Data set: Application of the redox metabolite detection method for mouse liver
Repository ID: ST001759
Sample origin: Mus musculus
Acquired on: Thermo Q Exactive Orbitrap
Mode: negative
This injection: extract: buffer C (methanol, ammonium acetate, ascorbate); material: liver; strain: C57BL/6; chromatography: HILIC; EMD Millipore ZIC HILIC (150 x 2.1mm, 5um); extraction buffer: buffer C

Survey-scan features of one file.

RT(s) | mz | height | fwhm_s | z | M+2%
395 | 600.112 | 2.4e4 | 10 | - | -
395 | 180.990 | 2.1e4 | 18 | - | -
397 | 405.029 | 4.5e4 | 17 | - | -
397 | 75.009 | 1.5e5 | 20 | - | -
397 | 189.088 | 8.2e4 | 20 | - | -
397 | 154.943 | 3.7e4 | 14 | - | -
397 | 143.035 | 3.3e4 | 18 | - | -
397 | 163.908 | 3.0e4 | 12 | - | -
397 | 199.134 | 2.7e4 | 78 | - | -
397 | 177.028 | 2.4e4 | 12 | - | -
397 | 192.973 | 2.1e4 | 12 | - | -
398 | 394.965 | 3.3e4 | 5 | - | -
398 | 836.156 | 6.4e4 | 20 | - | -
398 | 344.036 | 5.0e4 | 21 | - | -
398 | 371.066 | 4.5e4 | 90 | - | -
398 | 217.108 | 4.0e4 | 15 | - | -
398 | 293.997 | 3.9e4 | 21 | - | -
398 | 220.147 | 3.9e4 | 11 | - | -
398 | 151.001 | 2.9e4 | 42 | - | -
398 | 343.029 | 2.3e4 | 11 | - | -
398 | 213.143 | 2.3e4 | 50 | - | -
398 | 123.009 | 2.1e4 | 6 | - | -
400 | 294.994 | 1.5e5 | 25 | - | -
400 | 350.110 | 3.3e4 | 14 | - | -
400 | 260.133 | 2.4e4 | 14 | - | -
400 | 275.997 | 2.1e4 | 20 | - | -
400 | 281.112 | 2.1e4 | 13 | - | -
401 | 315.023 | 2.8e4 | 15 | - | -
401 | 387.018 | 2.8e4 | 25 | - | -
401 | 372.971 | 2.6e4 | 26 | - | -
401 | 299.044 | 2.4e4 | 12 | - | -
401 | 277.217 | 2.1e4 | 8 | - | -
403 | 150.002 | 3.8e4 | 136 | - | -
403 | 105.056 | 2.5e4 | 39 | - | -
403 | 293.114 | 2.4e4 | 15 | - | -
403 | 92.025 | 2.1e4 | 33 | - | -
405 | 259.130 | 1.9e5 | 15 | - | -
405 | 243.062 | 1.7e5 | 18 | - | -
405 | 93.019 | 2.9e4 | 11 | - | -
405 | 180.989 | 2.2e4 | 6 | - | -
406 | 149.046 | 4.4e4 | 21 | - | -
406 | 151.032 | 3.0e4 | 14 | - | -
406 | 313.165 | 2.2e4 | 6 | - | -
406 | 72.993 | 2.2e4 | 8 | - | -
408 | 156.943 | 4.5e4 | 8 | - | -
408 | 202.120 | 3.5e4 | 17 | - | -
408 | 96.985 | 3.0e4 | 116 | - | -
408 | 94.993 | 2.5e4 | 48 | - | -
408 | 303.035 | 2.4e4 | 18 | - | -
408 | 174.012 | 2.1e4 | 29 | - | -
409 | 96.977 | 9.3e4 | 6 | - | -
409 | 152.023 | 8.1e4 | 20 | - | -
409 | 252.994 | 6.2e4 | 24 | - | -
411 | 108.020 | 4.1e4 | 21 | - | -
411 | 133.066 | 2.3e4 | 60 | - | -
412 | 213.001 | 1.4e5 | 27 | - | -
412 | 325.042 | 1.1e5 | 15 | 1 | -
412 | 121.041 | 6.6e4 | 130 | - | -
412 | 151.032 | 4.9e4 | 11 | - | -
412 | 146.082 | 3.9e4 | 23 | - | -
412 | 318.966 | 3.7e4 | 24 | - | -
412 | 280.069 | 2.5e4 | 9 | - | -
412 | 343.054 | 2.4e4 | 17 | - | -
412 | 94.984 | 2.1e4 | 6 | - | -
414 | 233.191 | 2.1e4 | 8 | - | -
417 | 152.996 | 7.2e4 | 18 | - | -
417 | 255.019 | 5.1e4 | 3 | - | -
417 | 394.965 | 3.9e4 | 4 | - | -
417 | 302.088 | 2.9e4 | 11 | - | -
418 | 187.098 | 1.0e5 | 23 | - | -
418 | 206.950 | 8.2e4 | 59 | - | -
418 | 244.906 | 3.8e4 | 38 | - | -
418 | 220.936 | 2.9e4 | 6 | - | -
420 | 320.896 | 2.9e4 | 23 | - | -
421 | 156.943 | 5.0e4 | 15 | - | -
421 | 128.072 | 3.8e4 | 23 | - | -
421 | 298.914 | 3.7e4 | 18 | - | -
421 | 175.073 | 3.6e4 | 18 | - | -
421 | 192.103 | 2.5e4 | 33 | - | -
421 | 276.932 | 2.3e4 | 11 | - | -
421 | 94.978 | 2.3e4 | 12 | - | -
421 | 132.067 | 2.3e4 | 9 | - | -
421 | 262.907 | 2.2e4 | 13 | - | -
421 | 192.973 | 2.1e4 | 17 | - | -
423 | 302.161 | 9.5e4 | 15 | - | -
423 | 182.536 | 5.2e4 | 11 | - | -
423 | 112.040 | 3.0e4 | 51 | - | -
423 | 168.078 | 2.5e4 | 14 | - | -
423 | 125.061 | 2.2e4 | 29 | - | -
424 | 188.939 | 1.2e5 | 60 | - | -
424 | 122.086 | 5.6e4 | 20 | - | -
424 | 294.904 | 3.3e4 | 23 | - | -
424 | 143.035 | 2.5e4 | 15 | - | -
424 | 97.030 | 2.2e4 | 23 | - | -
424 | 116.067 | 2.2e4 | 9 | - | -
424 | 312.914 | 2.2e4 | 26 | - | -
425 | 394.965 | 2.5e4 | 6 | - | -
426 | 228.932 | 1.2e5 | 51 | - | -
426 | 96.977 | 1.0e5 | 5 | - | -
426 | 122.968 | 8.8e4 | 86 | - | -
